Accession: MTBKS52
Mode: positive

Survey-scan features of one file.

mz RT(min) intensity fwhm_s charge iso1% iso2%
186.957 7.06 4.9e1 14 1 12 -
184.980 7.06 1.7e1 4 - - -
100.506 7.06 1.0e1 5 - - -
117.955 7.06 9.6e0 3 - - -
115.966 7.07 1.6e1 8 - - -
112.962 7.07 1.3e1 5 - - -
111.520 7.09 1.1e1 3 - - -
111.983 7.10 2.1e1 8 - - -
130.012 7.11 1.5e1 4 - - -
110.019 7.12 2.6e1 24 - - -
154.993 7.12 1.9e1 3 - - -
169.974 7.12 1.2e1 4 - - -
141.963 7.13 5.3e1 4 - - -
113.013 7.13 7.1e0 9 - - -
712.211 7.14 8.1e0 4 - - -
149.136 7.15 4.4e1 3 - - -
241.884 7.15 9.1e0 3 - - -
112.517 7.15 9.0e0 10 - - -
375.290 7.15 1.2e1 3 - - -
681.402 7.17 3.0e1 4 - - -
505.348 7.17 1.8e1 4 - - -
665.192 7.17 6.1e0 4 - - -
267.063 7.18 2.8e1 4 - - -
235.172 7.18 2.1e1 4 - - -
365.142 7.19 4.6e1 6 - - -
257.192 7.19 3.5e1 3 - - -
311.222 7.19 2.1e1 3 - - -
154.992 7.21 2.1e1 6 - - -
156.969 7.21 1.6e1 6 - - -
141.963 7.22 4.9e1 4 - - -
126.955 7.23 7.9e0 4 - - -
497.146 7.24 2.6e1 6 - - -
102.013 7.24 1.5e1 13 - - -
112.954 7.24 1.3e1 7 - - -
184.949 7.24 6.1e0 5 - - -
158.003 7.25 3.3e1 23 - - -
171.993 7.25 1.9e1 4 - - -
169.985 7.25 1.4e1 5 - - -
141.957 7.26 4.9e1 4 - - -
182.971 7.26 1.3e1 6 - - -
159.965 7.27 1.4e1 15 - - -
114.969 7.27 1.3e1 4 - - -
661.273 7.27 8.1e0 5 - - -
100.511 7.28 1.8e1 5 - - -
112.016 7.29 4.1e1 33 - - -
223.984 7.31 6.6e0 2 - - -
111.520 7.31 1.3e1 9 - - -
100.009 7.31 6.1e0 3 - - -
139.989 7.33 1.9e1 7 - - -
102.087 7.33 9.1e0 6 - - -
101.509 7.33 6.1e0 6 - - -
115.965 7.34 2.1e1 14 - - -
137.992 7.35 9.1e0 3 - - -
112.960 7.36 1.4e1 5 - - -
113.016 7.36 8.1e0 4 - - -
258.886 7.37 1.1e1 4 - - -
139.960 7.37 6.0e0 4 - - -
111.986 7.37 2.8e1 8 - - -
102.013 7.38 1.5e1 13 - - -
186.959 7.39 4.8e1 7 - - -
184.956 7.39 1.1e1 3 - - -
110.016 7.40 1.9e1 4 - - -
171.991 7.40 1.3e1 5 - - -
226.177 7.41 3.0e1 5 - - -
154.991 7.41 1.7e1 5 - - -
100.016 7.41 5.1e0 5 - - -
159.969 7.42 1.7e1 11 - - -
139.985 7.47 1.7e1 8 - - -
127.966 7.47 8.1e0 8 - - -
258.892 7.48 1.2e1 5 - - -
1463.884 7.50 5.1e0 3 - - -
186.959 7.52 4.3e1 5 - - -
143.963 7.52 1.7e1 6 - - -
145.928 7.52 1.3e1 8 - - -
139.991 7.53 1.6e1 5 - - -
144.980 7.53 7.1e0 5 - - -
238.058 7.53 1.5e1 3 - - -
283.055 7.53 1.3e1 4 - - -
241.896 7.53 1.1e1 5 - - -
110.017 7.54 2.4e1 13 - - -
112.954 7.54 1.9e1 5 - - -
112.518 7.54 9.1e0 5 - - -
176.974 7.54 6.1e0 4 - - -
147.118 7.55 2.5e1 4 - - -
102.016 7.55 1.5e1 2 - - -
165.128 7.57 2.9e1 6 - - -
117.936 7.57 7.3e0 4 - - -
167.140 7.58 8.4e0 3 - - -
184.992 7.58 6.5e0 4 - - -
199.980 7.58 6.2e0 4 - - -
156.958 7.60 6.1e0 6 - - -
387.161 7.61 5.0e1 6 - - -
718.393 7.61 3.2e1 5 - - -
597.291 7.61 9.1e0 3 - - -
165.987 7.61 6.1e0 9 - - -
387.168 7.62 5.0e1 5 - - -
267.067 7.62 3.9e1 4 - - -
685.435 7.62 3.4e1 4 - - -
135.117 7.62 2.6e1 3 - - -
365.192 7.62 1.1e1 5 - - -
767.324 7.62 7.1e0 4 - - -
159.114 7.63 3.0e1 4 - - -
167.145 7.63 2.2e1 3 - - -
154.993 7.63 1.4e1 3 - - -
607.465 7.63 7.1e0 4 - - -
213.150 7.64 4.2e1 4 - - -
159.118 7.64 3.9e1 5 - - -
169.980 7.64 1.8e1 6 - - -
151.115 7.64 1.1e1 3 - - -
241.193 7.64 6.1e0 3 - - -
133.098 7.64 2.1e1 9 - - -
112.959 7.64 1.1e1 3 - - -
143.035 7.65 7.7e0 3 - - -
158.006 7.67 2.6e1 11 - - -
130.006 7.68 1.3e1 9 - - -
180.143 7.69 2.5e1 3 - - -
111.982 7.70 2.5e1 17 - - -
102.089 7.70 8.8e0 5 - - -
241.886 7.71 1.0e1 7 - - -
453.270 7.73 2.3e1 4 - - -
137.138 7.73 2.1e1 4 - - -
115.968 7.73 1.9e1 9 - - -
133.101 7.73 1.4e1 4 - - -
109.106 7.73 5.4e0 4 - - -
270.086 7.75 1.7e1 4 - - -
135.112 7.75 1.7e1 5 - - -
141.001 7.76 7.0e0 3 - - -
143.037 7.77 1.3e1 2 - - -
126.956 7.77 7.1e0 8 - - -
169.977 7.78 1.7e1 2 - - -
130.011 7.78 1.4e1 6 - - -
186.956 7.79 4.7e1 16 - - -
102.010 7.80 1.2e1 5 - - -
149.951 7.80 6.9e0 4 - - -
100.009 7.80 6.1e0 7 - - -
102.016 7.81 1.7e1 13 - - -
126.956 7.81 7.1e0 8 - - -
145.926 7.81 1.2e1 12 - - -
112.958 7.82 1.3e1 7 - - -
116.978 7.82 6.1e0 10 - - -
159.966 7.83 1.7e1 3 - - -
111.981 7.84 2.3e1 7 - - -
114.972 7.84 1.8e1 9 - - -
100.507 7.84 1.6e1 6 - - -
139.020 7.86 1.1e1 2 - - -
102.091 7.87 8.7e0 2 - - -
153.983 7.88 9.1e0 5 - - -
110.519 7.89 8.1e0 3 - - -
110.018 7.90 3.6e1 13 - - -
139.957 7.90 6.0e0 4 - - -
139.987 7.91 1.8e1 3 - - -
100.011 7.92 6.1e0 5 - - -
301.248 7.92 1.6e1 2 - - -
236.939 7.92 8.1e0 3 - - -
112.962 7.95 1.4e1 4 - - -
117.960 7.96 1.3e1 7 - - -
241.880 7.96 1.2e1 3 - - -
126.952 7.97 7.4e0 9 - - -
208.942 7.97 6.1e0 3 - - -
102.019 7.97 1.4e1 6 - - -
100.508 7.98 2.2e1 17 - - -
531.292 7.98 1.5e1 6 - - -
111.520 7.98 1.4e1 6 - - -
113.015 7.98 8.1e0 8 - - -
186.959 7.99 4.8e1 2 - - -
137.988 7.99 8.1e0 3 - - -
638.244 8.00 2.8e1 3 - - -
115.965 8.00 1.7e1 13 - - -
159.956 8.00 9.1e0 5 - - -
143.958 8.01 1.8e1 8 - - -
102.089 8.01 9.3e0 6 - - -
138.982 8.01 8.1e0 4 - - -
139.026 8.03 8.7e0 3 - - -
169.976 8.03 1.5e1 4 - - -
111.987 8.04 2.8e1 4 - - -
139.988 8.04 1.6e1 5 - - -
109.022 8.04 6.1e0 5 - - -
156.966 8.05 9.4e0 4 - - -
140.997 8.05 8.7e0 5 - - -
153.980 8.05 8.1e0 8 - - -
557.191 8.05 5.1e0 3 - - -
117.935 8.06 7.1e0 4 - - -
110.016 8.07 2.4e1 9 - - -
116.973 8.07 5.1e0 9 - - -
115.962 8.08 1.4e1 6 - - -
112.958 8.10 1.5e1 4 - - -
186.956 8.11 4.8e1 7 - - -
102.013 8.11 1.5e1 4 - - -
111.522 8.11 1.4e1 5 - - -
112.516 8.11 1.0e1 7 - - -
102.094 8.11 1.0e1 9 - - -
159.965 8.12 1.5e1 6 - - -
143.043 8.12 7.6e0 5 - - -
113.019 8.12 7.1e0 10 - - -
117.961 8.12 7.1e0 5 - - -
158.004 8.13 3.8e1 19 - - -
143.963 8.13 1.7e1 3 - - -
241.883 8.13 1.6e1 6 - - -
303.889 8.13 1.1e1 3 - - -
149.016 8.13 7.1e0 3 - - -
171.138 8.13 6.1e0 3 - - -
111.984 8.13 2.3e1 6 - - -
182.976 8.13 1.7e1 3 - - -
540.267 8.13 6.1e0 3 - - -
139.991 8.15 2.4e1 5 - - -
130.966 8.16 5.1e1 4 - - -
158.000 8.16 3.2e1 5 - - -
130.007 8.17 1.7e1 7 - - -
169.976 8.19 2.1e1 4 - - -
154.996 8.19 1.8e1 8 - - -
149.952 8.19 7.1e0 4 - - -
112.016 8.19 4.2e1 57 - - -
160.966 8.19 7.1e0 6 - - -
113.012 8.22 8.1e0 8 - - -
158.003 8.23 3.4e1 21 - - -
139.991 8.25 2.0e1 4 - - -
172.990 8.25 7.1e0 5 - - -
101.010 8.25 7.1e0 4 - - -
114.969 8.26 1.5e1 4 - - -
137.997 8.27 6.1e0 6 - - -
186.960 8.29 5.0e1 6 1 14 -
141.962 8.29 4.9e1 4 - - -
100.011 8.29 8.1e0 5 - - -
156.967 8.30 1.3e1 2 - - -
241.885 8.30 1.2e1 6 - - -
101.068 8.30 7.1e0 3 - - -
140.995 8.30 6.1e0 4 - - -
228.193 8.30 4.5e1 7 - - -
236.941 8.30 1.0e1 6 - - -
143.959 8.31 1.5e1 14 - - -
258.891 8.31 8.3e0 3 - - -
111.982 8.32 2.3e1 6 - - -
102.014 8.32 1.4e1 11 - - -
153.965 8.33 7.0e0 8 - - -
139.017 8.33 6.6e0 5 - - -
100.509 8.34 2.2e1 16 - - -
101.072 8.35 6.0e0 6 - - -
149.950 8.37 8.1e0 4 - - -
111.985 8.41 2.7e1 9 - - -
260.880 8.41 6.1e0 4 - - -
140.961 8.42 9.1e0 5 - - -
124.958 8.42 6.1e0 8 - - -
143.038 8.43 7.1e0 2 - - -
102.092 8.44 9.1e0 9 - - -
186.957 8.46 5.3e1 14 - - -
112.957 8.46 1.1e1 3 - - -
145.928 8.48 1.2e1 6 - - -
143.035 8.49 1.2e1 4 - - -
102.099 8.52 5.1e0 3 - - -
169.977 8.52 1.7e1 4 - - -
112.513 8.52 6.2e0 5 - - -
100.012 8.52 6.1e0 3 - - -
139.987 8.54 3.1e1 7 - - -
154.992 8.54 2.0e1 6 - - -
303.889 8.56 1.0e1 4 - - -
182.976 8.57 2.3e1 3 - - -
130.007 8.57 1.7e1 8 - - -
144.983 8.57 8.6e0 4 - - -
158.006 8.58 2.4e1 3 - - -
111.519 8.58 1.5e1 12 - - -
241.878 8.58 1.3e1 5 - - -
114.970 8.58 1.0e1 5 - - -
117.964 8.58 1.0e1 3 - - -
139.985 8.59 1.7e1 3 - - -
241.882 8.60 1.6e1 4 - - -
165.981 8.62 9.1e0 6 - - -
102.016 8.64 1.6e1 3 - - -
112.016 8.66 4.7e1 23 - - -
171.997 8.66 2.2e1 5 - - -
154.997 8.66 1.8e1 7 - - -
145.928 8.66 1.3e1 4 - - -
184.985 8.67 1.3e1 7 - - -
117.959 8.67 1.2e1 6 - - -
100.507 8.68 1.9e1 16 - - -
117.936 8.68 9.1e0 5 - - -
142.959 8.68 7.1e0 5 - - -
137.964 8.68 5.6e0 4 - - -
186.957 8.68 5.0e1 13 1 10 -
110.518 8.68 1.0e1 3 - - -
201.004 8.68 7.1e0 6 - - -
124.961 8.68 7.1e0 3 - - -
101.507 8.69 7.1e0 4 - - -
100.015 8.70 6.1e0 5 - - -
111.983 8.71 2.5e1 10 - - -
113.017 8.72 9.1e0 11 - - -
102.008 8.73 9.0e0 4 - - -
159.968 8.74 1.4e1 5 - - -
112.515 8.74 1.0e1 4 - - -
115.966 8.75 3.4e1 2 - - -
141.959 8.76 5.4e1 6 - - -
102.015 8.76 1.4e1 7 - - -
143.957 8.77 1.1e1 7 - - -
114.971 8.78 1.2e1 4 - - -
236.934 8.78 8.1e0 3 - - -
241.890 8.79 1.8e1 6 - - -
113.011 8.79 8.1e0 4 - - -
100.012 8.79 7.1e0 3 - - -
112.014 8.79 3.9e1 4 - - -
139.990 8.80 2.2e1 14 - - -
145.927 8.81 1.4e1 5 - - -
124.961 8.81 6.1e0 5 - - -
159.973 8.82 1.5e1 4 - - -
143.963 8.83 1.1e1 3 - - -
201.004 8.83 8.5e0 4 - - -
101.063 8.84 6.1e0 9 - - -
142.967 8.85 1.1e1 5 - - -
145.957 8.85 7.4e0 5 - - -
154.992 8.85 2.0e1 7 - - -
169.980 8.85 1.5e1 6 - - -
130.014 8.86 1.6e1 6 - - -
154.988 8.87 2.1e1 7 - - -
241.884 8.87 1.4e1 2 - - -
258.885 8.88 9.1e0 6 - - -
127.971 8.90 6.3e0 4 - - -
130.010 8.90 1.7e1 6 - - -
113.013 8.91 7.1e0 4 - - -
100.510 8.92 2.4e1 10 - - -
126.956 8.92 1.1e1 5 - - -
102.088 8.92 7.1e0 7 - - -
143.961 8.93 1.5e1 2 - - -
111.519 8.94 1.7e1 9 - - -
115.970 8.95 1.8e1 5 - - -
124.961 8.95 6.9e0 6 - - -
128.953 8.96 5.4e1 17 - - -
141.003 8.96 6.1e0 5 - - -
279.228 8.96 1.7e1 4 - - -
156.985 8.97 1.1e1 5 - - -
169.980 8.99 1.7e1 6 - - -
111.986 8.99 1.7e1 5 - - -
114.968 8.99 1.4e1 10 - - -
117.959 8.99 7.4e0 3 - - -
288.288 8.99 7.1e0 4 - - -
130.966 9.00 5.4e1 15 - - -
158.003 9.01 3.5e1 34 - - -
111.981 9.02 2.3e1 5 - - -
149.955 9.03 7.1e0 4 - - -
101.069 9.03 6.3e0 9 - - -
169.976 9.04 1.7e1 2 - - -
153.986 9.04 8.1e0 5 - - -
434.233 9.06 1.2e1 4 - - -
127.041 9.06 6.1e0 3 - - -
221.051 9.06 6.1e0 7 - - -
185.987 9.07 8.1e0 6 - - -
791.392 9.07 7.2e0 4 - - -
117.965 9.07 9.2e0 6 - - -
440.091 9.07 6.1e0 4 - - -
117.959 9.08 1.2e1 5 - - -
147.064 9.08 9.1e0 3 - - -
176.965 9.08 6.1e0 4 - - -
249.037 9.08 6.1e0 4 - - -
102.089 9.09 1.4e1 4 - - -
130.005 9.09 1.3e1 2 - - -
140.998 9.09 1.0e1 7 - - -
115.967 9.12 2.0e1 6 - - -
486.097 9.13 2.8e1 11 - - -
139.988 9.13 2.1e1 6 - - -
141.960 9.14 5.4e1 7 - - -
111.521 9.14 1.8e1 6 - - -
434.231 9.14 1.6e1 4 - - -
143.966 9.14 1.2e1 9 - - -
101.064 9.14 6.1e0 6 - - -
141.958 9.15 5.3e1 10 - - -
281.107 9.15 2.2e1 9 - - -
223.984 9.15 7.1e0 5 - - -
435.240 9.15 6.1e0 4 - - -
474.243 9.16 4.7e1 6 - - -
488.250 9.16 1.4e1 9 - - -
267.122 9.17 4.0e1 5 - - -
466.220 9.17 3.8e1 11 - - -
154.994 9.17 2.4e1 5 - - -
128.954 9.18 4.8e1 15 - - -
419.224 9.18 4.1e1 9 - - -
241.879 9.18 1.5e1 6 - - -
102.020 9.18 1.6e1 6 - - -
126.955 9.18 1.0e1 3 - - -
121.066 9.19 5.4e1 12 - - -
128.951 9.19 5.0e1 8 - - -
186.960 9.19 4.4e1 9 - - -
425.138 9.19 2.6e1 4 - - -
102.014 9.19 1.6e1 5 - - -
474.250 9.20 5.3e1 11 - - -
140.997 9.20 8.1e0 5 - - -
100.947 9.20 5.1e0 3 - - -
102.092 9.21 1.2e1 10 - - -
288.289 9.23 1.7e1 8 - - -
171.996 9.24 1.2e1 3 - - -
130.011 9.29 1.3e1 5 - - -
113.017 9.29 1.0e1 8 - - -
433.246 9.29 7.1e0 3 - - -
139.987 9.30 2.4e1 5 - - -
110.019 9.33 3.2e1 13 - - -
100.509 9.33 2.5e1 38 - - -
111.518 9.33 2.1e1 7 - - -
171.992 9.34 1.3e1 10 - - -
143.960 9.37 1.8e1 13 - - -
223.984 9.37 6.1e0 8 - - -
143.037 9.38 7.6e0 8 - - -
169.982 9.40 1.4e1 7 - - -
102.011 9.40 1.1e1 4 - - -
111.522 9.41 2.1e1 6 - - -
